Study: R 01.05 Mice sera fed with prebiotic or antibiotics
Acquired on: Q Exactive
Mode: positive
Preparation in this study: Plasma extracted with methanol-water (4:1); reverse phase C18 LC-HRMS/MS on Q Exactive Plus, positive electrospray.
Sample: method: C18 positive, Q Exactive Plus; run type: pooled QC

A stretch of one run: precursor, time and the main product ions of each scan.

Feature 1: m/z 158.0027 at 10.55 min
55.935;5 68.913;7 78.998;14 97.008;75 106.992;39 116.006;3 117.960;5 120.024;15 125.003;100 130.008;18 141.018;7 148.018;22

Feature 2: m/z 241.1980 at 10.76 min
55.055;2 57.071;6 71.086;2 75.027;33 77.043;2 93.037;100 95.086;3 115.058;8 116.053;23 148.977;2 200.201;13 213.167;3 241.198;29

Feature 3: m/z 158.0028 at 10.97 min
55.935;7 58.066;4 78.998;15 92.904;4 97.008;75 101.120;4 106.992;48 111.862;3 117.960;7 120.024;9 125.003;100 130.008;17 141.018;9 148.019;26 150.074;4

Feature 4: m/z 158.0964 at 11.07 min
55.935;5 68.096;2 68.100;2 72.045;2 74.938;2 76.934;1 78.998;3 97.008;18 102.091;1 106.992;13 117.960;3 120.024;4 125.003;29 130.008;5 141.000;1 141.018;5 148.019;6 158.096;100

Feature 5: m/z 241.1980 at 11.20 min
55.055;4 57.071;5 69.071;3 75.027;36 81.071;3 93.037;100 95.016;3 95.085;2 115.058;6 116.053;22 176.959;3 200.201;11 241.198;38

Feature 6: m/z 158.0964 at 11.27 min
55.935;5 56.923;1 76.933;2 78.998;3 97.008;21 106.992;12 113.024;1 117.960;3 120.024;2 125.003;29 128.951;2 130.008;3 141.019;6 146.961;1 148.019;5 158.096;100

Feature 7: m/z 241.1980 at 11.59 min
55.024;3 55.055;4 57.071;7 62.892;2 62.990;3 69.071;4 73.051;3 75.027;33 81.071;3 83.086;4 88.076;3 93.037;100 115.058;7 116.053;23 123.082;2 200.201;12 213.167;4 241.198;36

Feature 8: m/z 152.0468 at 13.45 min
69.994;2 78.999;6 87.005;2 88.005;60 89.002;2 97.010;26 98.962;2 99.014;2 100.015;7 111.021;100 112.018;3 113.964;4 115.964;47 116.972;8 120.026;3 133.975;18 138.980;13 139.988;4

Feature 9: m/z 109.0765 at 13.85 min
68.050;2 70.943;2 72.938;5 109.076;100

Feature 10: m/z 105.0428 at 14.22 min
60.082;16 61.085;7 64.017;100 84.993;8 96.910;7

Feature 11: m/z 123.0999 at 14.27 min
80.058;1 82.053;1 83.061;2 108.076;1 123.100;100

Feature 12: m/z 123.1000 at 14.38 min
82.066;1 83.061;2 99.002;1 114.954;1 123.100;100

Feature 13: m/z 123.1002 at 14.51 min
83.061;2 108.076;1 123.100;100

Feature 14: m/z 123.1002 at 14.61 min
80.058;1 83.061;2 123.100;100

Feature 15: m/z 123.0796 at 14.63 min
80.058;10 82.053;100 83.061;31

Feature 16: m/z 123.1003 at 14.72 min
80.059;1 82.053;12 82.074;1 83.061;3 123.100;100

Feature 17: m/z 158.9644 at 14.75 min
72.045;14 72.082;4 86.873;2 90.977;100 114.056;4 117.960;4

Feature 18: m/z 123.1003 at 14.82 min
80.059;1 82.053;2 82.066;1 83.061;2 108.077;1 123.100;100

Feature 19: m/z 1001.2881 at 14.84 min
73.048;24 91.058;100 92.057;9 93.055;7 114.074;23 167.056;12 225.043;10 285.010;15 286.010;8 299.063;11 300.063;11 301.061;10 357.066;6 360.027;6 371.101;6 372.102;7 373.098;5 944.225;5

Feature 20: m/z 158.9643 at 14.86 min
58.066;5 72.045;12 72.082;4 86.943;2 90.977;100 103.131;2

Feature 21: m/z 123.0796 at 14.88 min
82.053;100 82.066;21 83.061;56

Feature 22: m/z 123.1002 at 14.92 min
80.058;1 82.053;1 83.061;2 123.100;100

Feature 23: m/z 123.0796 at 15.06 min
53.984;7 82.053;100 83.061;20 91.106;7

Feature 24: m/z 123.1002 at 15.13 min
80.058;1 81.071;1 82.053;1 82.066;1 83.061;2 123.100;100

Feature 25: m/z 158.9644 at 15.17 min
58.066;2 72.045;11 72.082;3 90.977;100 110.863;2

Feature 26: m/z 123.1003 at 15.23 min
80.058;1 82.053;3 82.066;1 83.061;2 123.100;100

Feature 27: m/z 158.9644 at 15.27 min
58.066;2 72.045;8 90.977;100 96.938;2 102.092;2 114.055;2

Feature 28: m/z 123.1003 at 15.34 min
80.058;1 82.053;2 82.066;1 83.061;2 123.100;100

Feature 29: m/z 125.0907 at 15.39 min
72.103;4 74.912;3 125.091;100

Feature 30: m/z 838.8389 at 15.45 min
86.097;2 90.977;100 98.969;2 158.964;40 226.952;64 308.980;1 374.782;2 566.891;6 634.868;2 702.864;10

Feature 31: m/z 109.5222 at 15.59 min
54.939;67 68.050;100

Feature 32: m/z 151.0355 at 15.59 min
57.936;4 79.000;5 86.993;3 88.005;53 97.010;33 98.962;3 100.025;9 105.004;4 111.021;58 112.967;6 113.964;5 115.965;100 116.972;17 128.020;15 133.975;31 138.980;27 139.988;6 151.035;3

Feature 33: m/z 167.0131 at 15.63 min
51.941;8 67.936;19 84.938;44 84.960;100 85.946;11 102.949;42 102.971;13 118.944;10 119.952;6 125.965;70 125.987;7 126.973;14 128.951;6 140.951;24 140.975;16 142.967;10 143.968;20 143.976;15

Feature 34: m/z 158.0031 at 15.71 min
55.935;40 72.938;7 76.934;5 78.998;18 90.948;3 97.008;65 106.993;48 115.965;4 117.960;6 120.024;8 125.003;100 125.962;4 128.951;9 130.008;12 135.946;5 146.962;8 148.019;19 158.003;3

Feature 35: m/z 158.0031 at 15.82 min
55.935;52 72.938;9 74.938;4 78.998;16 88.969;5 90.948;5 97.008;64 106.993;51 107.951;4 117.960;6 120.024;4 125.003;100 128.951;19 130.008;7 135.946;8 146.962;11 148.019;10 153.957;7

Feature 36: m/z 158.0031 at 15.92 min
55.935;61 72.938;12 78.998;15 88.969;5 90.948;7 97.008;61 106.992;44 107.951;5 117.960;4 120.024;6 125.003;100 125.962;5 128.951;20 130.008;7 135.946;11 146.962;13 148.019;9 153.956;5

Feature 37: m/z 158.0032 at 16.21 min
55.935;79 70.943;4 72.938;14 76.934;3 78.998;15 88.969;6 90.948;7 97.008;66 106.993;43 107.951;6 111.969;6 117.960;4 125.003;100 125.961;6 128.951;22 135.945;15 146.962;17 153.956;7

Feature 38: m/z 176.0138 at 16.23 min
55.935;54 72.938;10 78.998;10 88.969;8 90.949;7 97.008;47 106.993;48 107.951;8 125.003;100 125.961;7 128.951;33 135.946;18 146.962;26 148.019;7 153.956;10 158.003;22 158.962;6 176.014;14

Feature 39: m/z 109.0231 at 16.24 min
53.940;4 55.935;15 61.087;3 67.055;5 69.935;3 70.943;16 71.941;4 72.938;63 77.002;4 77.999;8 86.007;36 87.005;100 88.953;4 90.948;24 95.012;4 96.010;14 106.963;5

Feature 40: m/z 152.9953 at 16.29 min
55.055;2 60.017;2 70.943;100 77.957;2 81.071;3 83.050;3 88.953;28 106.964;2 111.969;82 129.979;39

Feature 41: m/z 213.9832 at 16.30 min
51.024;7 51.941;11 53.040;64 57.071;18 90.904;32 95.050;48 105.045;4 125.965;6 131.930;38 131.951;5 141.001;68 149.941;100 149.962;11 158.027;49 167.951;6 172.957;10 172.978;16 190.988;7

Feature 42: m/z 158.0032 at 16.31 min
55.935;84 70.943;5 72.938;15 78.998;11 88.969;7 90.948;9 97.008;62 106.993;47 107.951;5 111.969;9 117.960;4 125.003;100 125.962;8 128.951;23 129.979;4 135.946;12 146.962;18 153.956;9

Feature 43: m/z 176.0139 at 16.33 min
55.935;52 72.938;10 78.998;11 88.969;11 90.948;8 97.008;48 102.056;5 106.992;46 107.951;7 125.003;100 125.961;8 128.951;39 135.946;17 146.962;32 153.956;11 158.003;23 158.962;9 176.014;14

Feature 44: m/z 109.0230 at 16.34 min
53.940;5 55.935;15 67.055;6 70.943;21 71.930;5 71.941;4 72.938;48 78.000;8 86.007;39 86.100;2 87.005;100 88.953;9 89.940;3 90.948;29 95.012;3 96.010;11 106.037;2

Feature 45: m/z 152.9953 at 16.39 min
70.943;100 71.941;3 79.055;2 81.071;2 83.050;3 88.953;26 93.071;2 97.009;2 102.022;2 106.964;4 111.969;92 117.960;3 129.979;42

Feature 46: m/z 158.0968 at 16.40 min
55.935;89 70.943;6 72.938;16 78.998;12 88.969;8 90.949;9 97.008;62 106.993;43 107.951;7 111.969;11 117.960;6 125.003;100 125.962;10 128.951;31 135.946;18 146.962;22 153.956;11 158.097;65

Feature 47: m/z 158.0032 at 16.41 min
55.935;72 70.943;6 71.930;4 72.938;13 78.998;13 88.969;5 90.949;6 97.008;65 106.993;48 107.951;6 111.969;11 125.003;100 125.961;7 128.951;22 129.979;5 135.946;13 146.962;16 153.957;7

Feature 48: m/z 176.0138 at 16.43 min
55.935;59 72.938;10 78.998;9 88.969;12 90.948;6 97.008;41 106.993;47 107.951;7 125.003;100 125.962;7 128.951;40 135.946;17 146.962;26 148.019;4 153.956;13 158.003;25 158.962;5 176.014;12

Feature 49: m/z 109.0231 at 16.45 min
53.940;5 55.935;12 67.055;12 70.943;17 71.930;3 71.941;4 72.938;50 78.000;7 81.034;5 81.071;4 86.007;39 87.005;100 88.953;9 90.948;26 95.012;4 96.010;17 100.059;3

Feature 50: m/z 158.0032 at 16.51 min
55.935;59 70.943;7 72.938;13 78.998;14 88.953;4 88.969;6 90.948;7 97.008;58 106.993;45 107.951;4 111.969;12 125.003;100 125.961;4 128.951;17 129.979;6 135.946;10 146.962;13 153.956;6

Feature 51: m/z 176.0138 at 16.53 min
55.935;59 72.938;8 78.998;11 88.969;10 90.948;8 97.008;44 102.056;4 106.993;45 107.951;7 125.003;100 125.961;7 128.951;37 135.946;15 146.961;26 153.956;9 158.003;26 158.962;6 176.014;13

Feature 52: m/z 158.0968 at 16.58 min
55.935;79 70.943;9 72.938;15 78.998;13 88.969;8 90.948;8 97.008;65 106.993;44 107.951;6 111.969;10 125.003;100 125.961;7 128.951;24 129.979;6 135.946;14 146.962;19 153.956;10 158.097;60

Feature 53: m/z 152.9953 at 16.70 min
55.055;4 55.935;4 69.071;4 70.943;100 78.998;4 79.055;5 81.071;4 88.953;30 93.071;5 95.050;4 97.008;17 106.963;4 106.992;4 107.086;4 111.969;78 125.003;6 129.979;39 130.017;4

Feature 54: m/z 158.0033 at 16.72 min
53.039;5 54.948;5 55.935;55 70.943;9 72.938;10 78.998;13 88.953;5 90.949;5 97.008;62 106.993;44 111.969;14 125.003;100 125.962;5 128.951;16 129.979;7 135.946;10 146.962;13 153.956;6

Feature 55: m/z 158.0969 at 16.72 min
55.935;78 70.943;9 72.938;15 78.998;13 88.969;9 90.948;9 97.008;64 106.993;42 107.951;6 111.969;16 125.003;100 125.961;7 128.951;23 129.979;6 135.946;14 146.962;18 153.956;10 158.097;60

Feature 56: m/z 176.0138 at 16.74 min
55.935;61 72.938;8 78.998;9 88.969;10 90.948;8 97.008;52 102.056;4 106.993;52 107.951;6 125.003;100 125.962;7 128.951;35 135.946;17 146.962;28 153.956;10 158.003;26 158.962;6 176.014;12

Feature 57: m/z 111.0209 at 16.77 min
50.958;17 55.055;29 56.966;100 57.936;47 70.943;35 72.938;53 87.005;24 88.005;94 90.948;23 97.010;81 98.962;21 100.005;21

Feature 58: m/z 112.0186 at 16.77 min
55.055;22 57.936;9 59.931;19 68.051;11 69.069;13 70.066;7 70.943;100 83.086;26 88.953;46 89.003;22 98.008;13

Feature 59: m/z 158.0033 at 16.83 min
53.040;5 54.948;5 55.935;50 70.943;10 72.938;9 78.998;12 88.953;6 90.948;7 97.008;59 106.993;42 111.969;16 125.003;100 125.962;5 128.951;17 129.979;8 135.946;10 146.961;12 153.956;6

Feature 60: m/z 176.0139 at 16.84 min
55.935;52 72.938;8 78.998;9 88.969;10 90.949;8 97.008;46 102.056;4 106.993;47 107.951;6 125.003;100 125.962;8 128.951;32 135.945;18 146.962;24 153.956;9 158.003;27 158.962;6 176.014;13

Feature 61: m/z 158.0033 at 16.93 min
53.040;6 54.948;7 55.935;54 70.943;13 72.938;11 78.998;12 88.953;8 90.948;7 95.050;5 97.008;62 106.993;46 111.969;19 125.003;100 128.951;16 129.979;9 135.946;9 146.962;11 153.956;6

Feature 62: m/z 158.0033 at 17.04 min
53.039;5 54.948;6 55.935;50 70.943;10 72.938;9 78.998;11 88.953;4 90.948;6 97.008;63 106.992;41 111.969;22 125.003;100 125.961;5 128.951;15 129.979;9 135.946;7 146.962;10 153.956;6

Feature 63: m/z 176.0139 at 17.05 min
55.935;48 70.959;3 72.938;8 78.998;10 88.969;9 90.948;7 97.008;45 106.992;47 107.951;5 125.003;100 125.961;9 128.951;31 135.946;16 146.962;25 153.956;12 158.003;24 158.962;6 176.014;12

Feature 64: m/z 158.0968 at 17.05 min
53.040;7 54.948;7 55.935;82 70.943;13 72.938;14 78.998;13 88.969;6 90.948;10 97.008;62 106.993;45 111.969;23 125.003;100 128.951;21 129.979;9 135.946;13 146.962;17 153.956;9 158.097;66

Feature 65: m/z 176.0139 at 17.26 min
55.935;53 70.959;5 72.938;8 78.998;11 88.969;13 90.949;7 97.008;51 106.993;50 107.951;7 125.003;100 125.962;7 128.951;38 135.946;20 146.962;26 153.956;13 158.003;26 158.962;5 176.014;15

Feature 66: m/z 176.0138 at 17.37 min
55.935;51 70.959;3 72.938;8 78.998;12 88.969;8 90.948;6 97.008;48 106.992;47 107.951;6 125.003;100 125.961;7 128.951;31 135.946;17 146.962;26 153.956;11 158.003;28 158.962;7 176.014;12

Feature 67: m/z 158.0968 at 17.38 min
54.948;6 55.935;65 70.943;15 72.938;12 78.998;13 88.953;7 88.969;6 90.948;8 97.008;57 106.992;41 111.969;25 125.003;100 128.951;23 129.979;11 135.945;11 146.962;17 153.956;8 158.097;60

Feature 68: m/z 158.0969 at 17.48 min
53.040;8 54.948;8 55.935;61 70.943;16 72.938;10 78.998;14 88.953;8 90.948;8 97.008;67 106.993;47 111.969;29 125.003;100 128.951;20 129.979;13 135.946;11 146.962;15 153.956;8 158.097;65

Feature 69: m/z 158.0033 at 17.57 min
53.040;7 54.948;7 55.935;40 70.943;19 72.938;7 78.998;12 88.953;8 90.948;6 95.050;6 97.008;61 106.993;43 111.969;26 125.003;100 128.951;11 129.979;11 135.946;7 146.962;8 153.956;5

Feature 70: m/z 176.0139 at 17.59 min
55.935;48 72.938;8 78.998;11 88.969;8 90.948;6 97.008;51 106.993;50 107.951;6 125.003;100 125.962;6 128.951;31 135.946;17 146.962;25 148.019;3 153.956;10 158.003;30 158.962;6 176.014;15

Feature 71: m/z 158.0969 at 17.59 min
54.948;8 55.935;70 70.943;16 72.938;10 78.998;13 90.948;9 95.050;7 97.008;68 106.993;44 111.969;31 125.003;100 125.961;8 128.951;20 129.979;13 135.946;12 146.962;15 153.956;9 158.097;62

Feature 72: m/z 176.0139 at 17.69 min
55.935;45 70.959;3 72.938;10 78.998;11 88.969;11 90.948;6 97.008;47 106.993;49 107.951;6 125.003;100 125.961;6 128.951;29 135.946;15 146.962;25 153.956;10 158.003;27 158.962;5 176.014;16

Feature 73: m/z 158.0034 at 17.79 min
53.040;7 54.948;8 55.935;49 70.943;18 72.938;8 78.998;13 88.953;8 95.050;4 97.008;65 106.993;50 111.969;29 125.003;100 125.961;4 128.951;13 129.979;12 135.946;7 146.962;10 153.956;5

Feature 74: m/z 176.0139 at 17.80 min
55.935;49 70.959;3 72.938;9 78.998;10 88.969;10 90.949;7 97.008;44 106.993;44 107.951;5 125.003;100 125.962;5 128.951;29 135.946;13 146.961;22 153.956;11 158.003;28 158.961;6 176.014;12
